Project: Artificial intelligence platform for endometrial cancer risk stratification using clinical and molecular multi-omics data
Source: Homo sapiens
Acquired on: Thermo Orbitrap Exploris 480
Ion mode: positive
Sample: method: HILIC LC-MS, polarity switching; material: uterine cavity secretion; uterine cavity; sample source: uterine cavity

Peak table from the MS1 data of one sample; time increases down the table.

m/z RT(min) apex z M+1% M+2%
740.939 6.74 9.0e5 - - -
824.916 6.74 8.4e5 - - -
851.970 6.74 7.8e5 - - -
610.055 6.74 6.8e5 - - -
1055.951 6.75 1.8e6 - - -
920.464 6.75 1.5e6 - - -
974.953 6.75 1.1e6 - - -
932.945 6.75 1.1e6 - - -
242.962 6.75 9.9e5 - - -
473.344 6.75 7.2e5 - - -
484.960 6.75 6.4e5 - - -
352.005 6.77 2.7e6 - - -
448.978 6.77 2.7e6 - - -
824.970 6.77 2.0e6 - - -
310.025 6.77 8.5e5 - - -
582.994 6.77 7.6e5 - - -
105.443 6.77 6.4e5 - - -
591.951 6.78 3.1e6 - - -
308.933 6.78 2.4e6 - - -
446.000 6.78 2.4e6 - - -
1001.966 6.78 2.3e6 - - -
239.983 6.78 2.3e6 - - -
269.023 6.78 1.5e6 - - -
156.948 6.78 1.5e6 - - -
172.980 6.78 1.2e6 - - -
320.954 6.78 1.0e6 - - -
742.910 6.78 8.5e5 - - -
694.987 6.78 8.3e5 - - -
285.976 6.78 8.2e5 - - -
699.940 6.78 7.9e5 - - -
178.009 6.79 5.1e6 - - -
550.949 6.79 3.8e6 - - -
269.018 6.79 2.4e6 - - -
528.003 6.79 2.3e6 - - -
469.961 6.79 2.2e6 - - -
551.964 6.79 1.9e6 - - -
78.109 6.79 1.6e6 - - -
294.964 6.79 1.6e6 - - -
954.895 6.79 1.6e6 - - -
580.472 6.79 1.5e6 - - -
739.924 6.79 1.3e6 - - -
321.986 6.79 1.3e6 - - -
800.951 6.79 1.3e6 - - -
774.007 6.79 1.2e6 - - -
427.950 6.79 1.1e6 - - -
763.943 6.79 1.1e6 - - -
305.955 6.79 1.1e6 - - -
985.933 6.79 1.0e6 - - -
692.006 6.79 9.7e5 - - -
732.498 6.79 8.3e5 - - -
664.997 6.79 6.2e5 - - -
960.964 6.80 2.8e6 - - -
254.983 6.80 2.8e6 - - -
907.981 6.80 2.8e6 2 67 -
989.984 6.80 2.6e6 - - -
387.957 6.80 2.0e6 - - -
633.966 6.80 1.8e6 - - -
797.966 6.80 1.7e6 - - -
813.997 6.80 1.5e6 - - -
1079.912 6.80 1.3e6 - - -
160.133 6.80 1.3e6 - - -
610.005 6.80 1.2e6 - - -
363.996 6.80 1.2e6 - - -
968.386 6.80 1.1e6 - - -
1032.993 6.80 1.0e6 - - -
186.986 6.80 9.7e5 - - -
693.476 6.80 9.5e5 - - -
390.936 6.80 9.1e5 - - -
606.956 6.80 8.9e5 - - -
939.868 6.80 7.7e5 - - -
403.988 6.80 7.6e5 - - -
944.927 6.80 7.6e5 - - -
785.480 6.81 2.4e6 - - -
751.899 6.81 1.9e6 - - -
867.482 6.81 1.7e6 - - -
949.485 6.81 1.6e6 - - -
1055.450 6.81 1.6e6 - - -
645.434 6.81 1.5e6 - - -
821.928 6.81 1.5e6 - - -
892.948 6.81 1.5e6 - - -
903.927 6.81 1.4e6 - - -
662.475 6.81 1.3e6 - - -
882.952 6.81 1.2e6 - - -
621.473 6.81 1.1e6 - - -
1113.994 6.81 1.1e6 - - -
89.883 6.81 1.1e6 - - -
845.944 6.81 9.5e5 - - -
898.927 6.81 7.2e5 - - -
269.992 6.81 7.0e5 - - -
402.957 6.81 5.2e5 - - -
632.952 6.82 5.6e6 - - -
1136.951 6.82 3.6e6 - - -
645.936 6.82 3.4e6 - - -
375.966 6.82 2.8e6 1 28 -
772.997 6.82 2.7e6 - - -
1160.913 6.82 2.6e6 - - -
690.107 6.82 2.3e6 - - -
608.104 6.82 2.2e6 - - -
731.995 6.82 2.2e6 - - -
703.476 6.82 2.1e6 - - -
384.075 6.82 2.0e6 - - -
548.082 6.82 1.7e6 - - -
282.097 6.82 1.5e6 - - -
1014.448 6.82 1.4e6 - - -
896.001 6.82 1.3e6 - - -
472.939 6.82 1.3e6 - - -
1148.933 6.82 1.3e6 - - -
75.446 6.82 1.2e6 - - -
810.946 6.82 1.2e6 - - -
657.924 6.82 1.2e6 - - -
418.989 6.82 1.1e6 - - -
1031.487 6.82 1.1e6 - - -
415.958 6.82 1.0e6 - - -
824.918 6.82 8.3e5 - - -
804.945 6.82 7.8e5 - - -
734.922 6.82 7.7e5 - - -
353.006 6.82 7.4e5 - - -
742.967 6.83 3.6e6 - - -
690.994 6.83 3.2e6 - - -
838.461 6.83 2.8e6 - - -
850.442 6.83 2.6e6 - - -
744.477 6.83 2.5e6 2 53 -
756.458 6.83 2.3e6 2 62 -
1083.967 6.83 1.9e6 - - -
228.022 6.83 1.9e6 - - -
78.109 6.83 1.8e6 - - -
500.992 6.83 1.8e6 - - -
1066.928 6.83 1.6e6 - - -
956.407 6.83 1.6e6 - - -
87.220 6.83 1.5e6 - - -
1002.467 6.83 1.4e6 - - -
1095.949 6.83 1.4e6 - - -
466.079 6.83 1.3e6 - - -
898.364 6.83 9.2e5 - - -
770.960 6.83 8.8e5 - - -
84.558 6.83 8.7e5 - - -
579.969 6.84 5.3e6 - - -
825.978 6.84 5.2e6 1 23 -
105.996 6.84 4.8e6 - - -
878.961 6.84 4.2e6 1 30 -
919.962 6.84 3.7e6 - - -
365.105 6.84 3.4e6 - - -
1089.028 6.84 3.1e6 1 40 -
809.440 6.84 3.0e6 - - -
1013.946 6.84 2.9e6 - - -
984.925 6.84 2.6e6 - - -
1037.908 6.84 2.6e6 - - -
526.987 6.84 2.6e6 - - -
622.976 6.84 2.4e6 - - -
932.445 6.84 2.4e6 - - -
497.962 6.84 2.3e6 - - -
649.992 6.84 2.3e6 - - -
930.934 6.84 2.2e6 - - -
1042.967 6.84 2.2e6 - - -
686.436 6.84 2.1e6 - - -
961.467 6.84 1.8e6 2 66 -
1119.911 6.84 1.8e6 - - -
903.423 6.84 1.7e6 - - -
104.988 6.84 1.5e6 - - -
944.426 6.84 1.5e6 - - -
533.909 6.84 1.5e6 - - -
225.035 6.84 1.3e6 - - -
906.918 6.84 1.1e6 - - -
96.332 6.84 1.1e6 - - -
1050.389 6.84 1.0e6 - - -
630.084 6.84 9.5e5 - - -
854.113 6.84 9.3e5 - - -
691.496 6.84 9.3e5 - - -
816.926 6.84 8.2e5 - - -
98.994 6.84 7.9e5 - - -
93.669 6.84 7.8e5 - - -
849.939 6.85 5.8e6 - - -
1078.910 6.85 5.7e6 - - -
837.959 6.85 5.6e6 - - -
220.067 6.85 5.1e6 - - -
931.943 6.85 4.7e6 - - -
472.997 6.85 4.6e6 - - -
926.884 6.85 4.4e6 - - -
861.920 6.85 4.3e6 1 20 -
943.924 6.85 3.6e6 - - -
362.980 6.85 3.5e6 - - -
509.948 6.85 3.2e6 - - -
797.460 6.85 2.9e6 - - -
1112.989 6.85 2.9e6 - - -
608.990 6.85 2.9e6 2 37 -
768.439 6.85 2.5e6 - - -
826.481 6.85 2.2e6 - - -
727.437 6.85 2.2e6 - - -
862.422 6.85 2.1e6 - - -
198.085 6.85 2.1e6 - - -
997.909 6.85 2.1e6 - - -
821.421 6.85 2.0e6 - - -
739.418 6.85 1.9e6 - - -
854.999 6.85 1.9e6 - - -
891.443 6.85 1.8e6 - - -
879.462 6.85 1.7e6 2 74 -
973.447 6.85 1.5e6 2 166 -
1026.429 6.85 1.4e6 - - -
80.771 6.85 1.2e6 - - -
1107.930 6.85 1.2e6 - - -
